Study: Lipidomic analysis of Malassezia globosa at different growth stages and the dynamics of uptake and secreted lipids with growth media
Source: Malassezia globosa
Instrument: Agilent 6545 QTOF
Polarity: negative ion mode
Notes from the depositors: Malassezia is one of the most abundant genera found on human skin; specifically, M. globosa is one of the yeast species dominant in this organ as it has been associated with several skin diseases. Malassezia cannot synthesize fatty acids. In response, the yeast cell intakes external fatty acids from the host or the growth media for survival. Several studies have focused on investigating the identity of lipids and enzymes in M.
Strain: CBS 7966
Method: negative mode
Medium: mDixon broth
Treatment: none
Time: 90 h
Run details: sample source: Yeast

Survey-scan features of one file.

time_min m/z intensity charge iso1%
26.49 168.836 8.3e2 - -
26.49 157.014 1.1e3 - -
26.49 232.012 1.0e3 - -
26.50 326.188 8.6e2 - -
26.52 133.010 1.5e3 - -
26.52 119.052 1.3e3 - -
26.53 233.009 8.8e2 - -
26.54 457.299 1.6e3 - -
26.54 129.976 1.1e3 - -
26.55 128.999 1.4e3 - -
26.55 176.004 8.8e2 - -
26.58 202.999 1.2e3 - -
26.58 113.003 1.1e3 - -
26.58 567.381 8.6e2 - -
26.59 429.268 1.4e3 - -
26.59 242.177 1.1e3 - -
26.59 458.319 9.8e2 - -
26.60 157.014 9.9e2 - -
26.60 116.928 1.2e3 - -
26.61 304.052 9.2e2 - -
26.62 1036.995 1.2e3 - -
26.65 241.057 1.3e3 - -
26.66 761.600 1.4e3 - -
26.67 114.005 9.0e2 - -
26.68 171.831 1.0e3 - -
26.68 112.007 9.1e2 - -
26.69 202.001 9.0e2 - -
26.69 154.974 1.2e3 - -
26.69 186.007 1.1e3 - -
26.69 399.312 1.0e3 - -
26.70 371.066 1.0e3 - -
26.70 170.833 8.9e2 - -
26.71 272.985 1.4e3 - -
26.71 169.834 1.3e3 - -
26.73 384.935 1.6e3 - -
26.73 224.029 1.2e3 - -
26.75 762.603 1.1e3 - -
26.77 658.398 8.4e2 - -
26.78 452.923 1.2e3 - -
26.78 316.948 1.9e3 - -
26.78 128.999 1.5e3 - -
26.79 187.004 1.6e3 - -
26.79 167.836 1.2e3 - -
26.80 414.328 1.0e3 - -
26.80 173.061 9.9e2 - -
26.80 1027.867 9.8e2 - -
26.80 202.999 9.2e2 - -
26.81 461.328 1.8e3 - -
26.82 460.333 1.3e3 - -
26.82 457.319 9.7e2 - -
26.82 657.394 1.4e3 - -
26.83 444.321 1.3e3 - -
26.83 381.233 1.0e3 - -
26.83 412.313 1.0e3 - -
26.83 116.921 9.4e2 - -
26.83 414.311 8.9e2 - -
26.84 446.320 1.7e3 - -
26.84 413.309 1.4e3 - -
26.84 462.331 8.7e2 - -
26.85 128.999 1.1e3 - -
26.85 474.315 1.7e3 - -
26.85 502.364 9.3e2 - -
26.85 500.365 9.2e2 - -
26.86 337.206 1.7e3 1 26
26.86 172.831 8.9e2 - -
26.87 118.996 1.0e3 - -
26.87 257.937 8.4e2 - -
26.87 490.323 8.3e2 - -
26.87 520.911 1.0e3 - -
26.88 162.893 9.5e2 - -
26.88 444.354 8.9e2 - -
26.88 128.001 1.0e3 - -
26.89 154.984 8.5e2 - -
26.89 813.600 9.3e2 - -
26.90 144.052 1.7e3 - -
26.90 543.316 1.0e3 - -
26.91 118.900 9.6e2 - -
26.92 573.308 9.8e2 - -
26.92 472.316 1.5e3 - -
26.93 139.007 1.9e3 - -
26.93 134.895 1.8e3 - -
26.93 415.316 1.8e3 - -
26.93 501.307 1.4e3 - -
26.93 133.923 9.1e2 - -
26.93 297.154 9.2e2 - -
26.93 754.628 8.3e2 - -
26.94 415.308 1.8e3 - -
26.94 416.325 1.5e3 - -
26.94 500.310 1.0e3 - -
26.94 414.329 8.7e2 - -
26.94 458.319 1.1e3 - -
26.94 593.132 9.9e2 - -
26.94 572.313 9.9e2 - -
26.94 448.316 9.1e2 - -
26.94 136.892 9.0e2 - -
26.95 265.149 1.1e3 - -
26.96 443.317 1.1e3 - -
26.96 824.632 9.9e2 - -
26.96 558.316 9.7e2 - -
26.97 186.956 1.0e3 - -
26.97 560.328 9.2e2 - -
26.97 309.173 1.0e3 - -
26.98 769.622 1.5e3 - -
26.98 559.320 1.2e3 - -
26.98 825.631 1.6e3 1 62
26.98 156.014 8.6e2 - -
26.99 443.322 1.2e3 - -
26.99 471.333 1.1e3 - -
26.99 326.189 1.1e3 - -
26.99 518.322 8.3e2 - -
27.00 218.928 1.6e3 - -
27.00 463.316 9.1e2 - -
27.00 284.269 9.0e2 - -
27.01 462.332 9.1e2 - -
27.02 770.624 8.6e2 - -
27.02 501.325 9.1e2 - -
27.02 515.359 8.3e2 - -
27.03 475.309 1.3e3 - -
27.03 113.003 1.9e3 - -
27.03 504.323 8.5e2 - -
27.04 163.003 1.3e3 - -
27.04 418.326 1.2e3 - -
27.04 133.924 1.1e3 - -
27.05 116.921 1.3e3 - -
27.05 156.013 9.8e2 - -
27.05 117.928 8.5e2 - -
27.06 533.315 1.2e3 - -
27.07 559.327 1.4e3 - -
27.07 491.322 1.1e3 - -
27.07 529.325 9.2e2 - -
27.08 428.307 1.5e3 - -
27.08 502.324 9.8e2 - -
27.08 517.321 1.7e3 - -
27.09 175.020 1.0e3 - -
27.09 477.323 8.5e2 - -
27.09 532.321 1.6e3 1 47
27.09 557.370 1.3e3 - -
27.09 162.007 9.7e2 - -
27.10 177.001 1.3e3 - -
27.10 128.998 1.2e3 - -
27.10 430.308 1.1e3 - -
27.10 147.064 9.3e2 - -
27.11 513.329 1.6e3 - -
27.11 515.351 1.1e3 - -
27.11 158.976 1.1e3 - -
27.11 247.061 9.6e2 - -
27.11 129.002 1.5e3 - -
27.11 175.874 1.0e3 - -
27.12 503.322 1.5e3 - -
27.13 102.005 1.6e3 - -
27.13 556.373 1.2e3 - -
27.13 112.007 1.1e3 - -
27.13 557.335 8.9e2 - -
27.13 335.013 1.4e3 - -
27.13 560.331 1.1e3 - -
27.13 429.285 8.8e2 - -
27.14 142.925 1.6e3 - -
27.15 533.319 1.2e3 - -
27.15 235.024 1.1e3 - -
27.15 518.319 8.8e2 - -
27.15 505.319 1.7e3 - -
27.15 113.926 9.1e2 - -
27.16 206.015 9.8e2 - -
27.19 558.332 1.2e3 - -
27.20 504.322 1.4e3 - -
27.20 490.326 1.1e3 - -
27.21 415.321 9.9e2 - -
27.21 218.032 8.7e2 - -
27.21 533.316 1.1e3 - -
27.21 128.998 9.9e2 - -
27.23 247.026 1.1e3 - -
27.23 506.319 8.3e2 - -
27.24 105.017 1.5e3 - -
27.24 129.021 1.3e3 - -
27.24 191.016 1.3e3 - -
27.25 186.007 1.7e3 - -
27.25 461.332 1.1e3 - -
27.26 234.027 1.1e3 - -
27.27 146.013 1.4e3 - -
27.27 231.013 1.0e3 - -
27.27 116.921 9.4e2 - -
27.27 151.000 9.2e2 - -
27.28 249.020 1.2e3 - -
27.29 532.319 8.6e2 - -
27.30 114.936 1.8e3 - -
27.31 206.014 1.5e3 - -
27.31 145.898 8.4e2 - -
27.32 179.012 1.4e3 - -
27.33 190.019 1.0e3 - -
27.33 193.011 1.8e3 - -
27.34 249.021 1.5e3 - -
27.34 154.015 9.4e2 - -
27.35 248.024 1.7e3 - -
27.35 176.004 8.5e2 - -
27.35 245.029 8.4e2 - -
27.36 247.023 1.3e3 - -
27.36 128.998 1.1e3 - -
27.36 417.322 8.3e2 - -
27.37 207.010 1.8e3 - -
27.37 147.009 1.8e3 - -
27.37 222.023 1.1e3 - -
27.38 151.000 1.2e3 - -
27.38 223.027 1.5e3 - -
27.38 246.026 9.6e2 - -
27.38 116.026 8.3e2 - -
27.38 284.269 8.3e2 - -
27.39 185.010 8.9e2 - -
27.39 231.013 8.3e2 - -
27.40 232.013 1.3e3 - -
27.40 201.022 1.2e3 - -
27.40 237.019 8.4e2 - -
27.41 129.000 9.2e2 - -
27.41 174.024 1.1e3 - -
27.42 223.024 1.2e3 - -
27.43 107.013 1.1e3 - -
27.44 181.009 8.5e2 - -
27.44 116.934 8.3e2 - -
27.45 247.027 9.5e2 - -
27.45 237.020 1.0e3 - -
27.49 150.004 9.6e2 - -
27.49 263.036 8.8e2 - -
27.50 151.020 9.2e2 - -
27.51 191.017 1.4e3 - -
27.51 116.934 1.2e3 - -
27.51 265.032 9.7e2 - -
27.52 193.012 1.6e3 - -
27.52 235.024 1.1e3 - -
27.52 195.028 8.9e2 - -
27.53 249.022 1.1e3 - -
27.53 236.022 1.1e3 - -
27.57 175.022 1.5e3 - -
27.57 237.018 9.8e2 - -
27.59 223.026 1.2e3 - -
27.62 103.002 1.4e3 - -
27.63 219.030 1.5e3 - -
27.63 231.013 9.2e2 - -
27.64 132.022 9.9e2 - -
27.65 119.025 1.2e3 - -
27.71 165.041 1.3e3 - -
27.71 223.022 1.3e3 - -
27.76 132.022 8.5e2 - -
27.77 161.023 8.4e2 - -
27.77 109.009 1.0e3 - -
27.79 186.007 8.3e2 - -
27.79 223.019 1.3e3 - -
27.80 154.015 1.2e3 - -
27.81 189.837 8.5e2 - -
27.81 153.016 1.7e3 - -
27.82 223.022 1.4e3 - -
27.89 222.023 1.7e3 - -
27.89 127.897 1.2e3 - -
27.89 114.936 1.2e3 - -
27.90 107.025 1.5e3 - -
27.90 264.035 9.3e2 - -
27.91 181.010 9.3e2 - -
27.92 225.795 1.7e3 - -
27.94 223.028 9.6e2 - -
27.95 151.020 1.1e3 - -
27.96 180.924 1.2e3 - -
27.96 223.022 1.1e3 - -
27.99 219.028 1.1e3 - -
28.00 132.923 8.6e2 - -
28.05 223.021 1.8e3 - -
28.05 104.001 8.4e2 - -
28.06 154.015 8.9e2 - -
28.08 182.921 8.3e2 - -
28.09 107.013 9.8e2 - -
28.10 105.018 1.1e3 - -
28.11 249.018 9.2e2 - -
28.17 155.874 1.7e3 - -
28.20 121.041 8.8e2 - -
28.21 203.017 9.8e2 - -
28.25 132.879 8.5e2 - -
28.28 116.025 1.5e3 - -
28.28 174.828 1.4e3 - -
28.28 130.041 9.0e2 - -
28.28 111.005 9.4e2 - -
28.33 134.877 1.0e3 - -
28.34 182.989 1.6e3 - -
28.34 157.872 1.1e3 - -
28.35 116.025 9.9e2 - -
28.38 110.007 9.6e2 - -
28.39 207.009 8.3e2 - -
28.40 150.024 9.1e2 - -
28.41 203.018 9.0e2 - -
28.43 196.026 9.3e2 - -
28.44 176.020 1.6e3 - -
28.45 132.880 9.6e2 - -
28.45 173.829 8.7e2 - -
28.47 161.004 1.5e3 - -
28.47 1057.862 9.5e2 - -
28.47 224.019 1.1e3 - -
28.48 109.041 1.6e3 - -
28.48 111.005 1.0e3 - -
28.51 225.016 9.9e2 - -
28.52 138.860 1.1e3 - -
28.53 107.025 1.2e3 - -
28.55 119.025 1.1e3 - -
28.55 149.005 1.0e3 - -
28.55 140.026 9.8e2 - -
28.56 182.921 1.0e3 - -
28.58 181.010 1.4e3 - -
28.64 111.004 1.2e3 - -
28.67 199.017 8.5e2 - -
28.68 154.015 1.5e3 - -
28.69 223.021 1.6e3 - -
28.69 104.997 1.6e3 - -
28.69 206.013 9.2e2 - -
28.70 111.004 1.4e3 - -
28.71 151.022 1.3e3 - -
28.72 225.015 9.0e2 - -
28.73 180.013 1.2e3 - -
28.75 107.013 1.0e3 - -
28.75 175.023 9.8e2 - -
28.75 106.041 8.7e2 - -
28.75 232.763 8.5e2 - -
28.76 221.800 1.5e3 - -
28.77 161.004 1.2e3 - -
28.79 180.924 1.3e3 - -
28.79 239.061 9.4e2 - -
28.82 148.008 8.8e2 - -
28.84 116.025 1.3e3 - -
28.84 165.041 8.9e2 - -
28.84 134.877 9.3e2 - -
28.87 223.020 1.6e3 - -
28.87 805.986 1.1e3 - -
28.89 165.906 9.2e2 - -
28.90 107.025 1.5e3 - -
28.94 109.009 1.1e3 - -
28.96 155.011 1.7e3 - -
28.96 111.004 1.5e3 - -
28.96 223.025 8.5e2 - -
28.99 221.027 9.0e2 - -
29.00 109.009 1.3e3 - -
29.01 108.012 8.7e2 - -
29.02 149.005 8.9e2 - -
29.03 157.872 9.9e2 - -
29.03 113.004 8.7e2 - -
29.04 206.014 1.0e3 - -
29.05 174.956 1.7e3 - -
29.12 134.876 9.2e2 - -
29.14 148.008 8.6e2 - -
29.17 109.041 1.5e3 - -
29.17 176.020 1.4e3 - -
29.19 325.185 9.1e2 - -
29.19 132.879 9.2e2 - -
29.19 206.014 8.4e2 - -
29.20 160.008 1.4e3 - -
29.21 157.007 1.0e3 - -
29.23 174.829 1.1e3 - -
29.23 155.874 1.4e3 - -
29.24 154.015 1.0e3 - -
29.25 151.021 8.7e2 - -
29.25 106.041 8.4e2 - -
29.28 114.936 1.1e3 - -
29.29 146.962 1.2e3 - -
29.29 197.023 8.3e2 - -
29.30 119.025 1.1e3 - -
29.30 129.021 8.3e2 - -
29.32 108.012 8.7e2 - -
29.35 182.988 1.6e3 - -
29.35 134.036 8.4e2 - -
29.39 174.828 1.2e3 - -
29.40 130.041 1.1e3 - -
29.42 955.971 1.7e3 - -
29.42 129.021 8.3e2 - -
29.44 220.027 1.5e3 - -
29.45 107.025 1.6e3 - -
29.45 207.010 1.1e3 - -
29.46 119.025 1.3e3 - -
29.46 134.877 9.9e2 - -
29.47 132.923 8.3e2 - -
29.47 202.019 1.4e3 - -
29.49 161.004 1.5e3 - -
29.50 232.763 8.3e2 - -
29.51 203.017 8.7e2 - -
29.55 127.897 9.3e2 - -
29.57 151.021 1.0e3 - -
29.57 132.021 8.7e2 - -
29.57 132.879 8.5e2 - -
29.60 182.989 1.6e3 - -
29.61 174.828 1.2e3 - -
29.63 109.041 1.3e3 - -
29.63 163.908 8.5e2 - -
29.67 206.013 9.8e2 - -
29.68 176.020 1.6e3 - -
29.68 138.860 1.2e3 - -
29.69 111.004 9.9e2 - -
29.69 132.879 8.3e2 - -
29.73 149.004 8.3e2 - -
29.74 174.828 1.2e3 - -
29.81 157.015 8.9e2 - -
29.84 222.023 1.5e3 - -
29.86 203.017 1.1e3 - -
29.87 153.016 1.6e3 - -
29.89 163.908 9.8e2 - -
29.89 119.025 1.4e3 - -
29.94 134.878 8.9e2 - -
29.97 207.009 9.9e2 - -
29.98 150.023 8.3e2 - -
